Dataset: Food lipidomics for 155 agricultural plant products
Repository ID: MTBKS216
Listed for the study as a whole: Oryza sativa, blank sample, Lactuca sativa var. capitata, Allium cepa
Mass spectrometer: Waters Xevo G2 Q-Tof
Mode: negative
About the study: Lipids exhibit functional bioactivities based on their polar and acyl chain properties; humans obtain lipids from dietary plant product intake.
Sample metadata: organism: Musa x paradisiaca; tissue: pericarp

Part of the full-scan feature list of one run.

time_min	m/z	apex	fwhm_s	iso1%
8.04	142.881	4.2e2	3	-
8.04	123.057	2.8e2	1	-
8.04	962.783	2.5e2	2	-
8.05	299.199	6.3e2	4	-
8.05	143.947	2.0e2	2	-
8.06	231.939	4.6e2	2	-
8.06	136.048	4.2e2	2	-
8.06	159.976	3.7e2	5	-
8.06	320.716	2.9e2	2	-
8.06	146.964	2.9e2	1	-
8.06	121.040	2.6e2	3	-
8.07	432.638	2.8e2	2	-
8.07	138.019	2.6e2	3	-
8.07	693.449	4.1e2	9	-
8.07	106.039	2.5e2	2	-
8.07	811.722	1.9e2	2	-
8.07	124.050	1.8e2	3	-
8.08	699.499	2.2e2	2	-
8.08	672.470	8.1e2	8	43
8.09	322.715	4.2e2	2	-
8.09	754.429	2.7e2	2	-
8.09	174.861	1.9e2	3	-
8.09	146.966	3.6e2	1	-
8.09	694.459	1.9e2	3	-
8.10	973.780	2.7e2	3	-
8.10	146.877	4.1e2	1	-
8.10	485.283	4.0e2	2	-
8.11	136.053	2.2e2	3	-
8.11	221.840	4.4e2	1	-
8.12	809.692	6.4e2	2	-
8.12	146.968	2.9e2	2	-
8.12	219.848	6.4e2	1	-
8.12	318.716	2.2e2	2	-
8.12	324.712	2.1e2	3	-
8.12	144.055	2.0e2	3	-
8.13	157.927	3.7e2	2	-
8.13	157.052	3.5e2	2	-
8.13	699.505	3.4e2	3	-
8.13	695.461	5.4e2	4	-
8.13	734.458	2.2e2	3	-
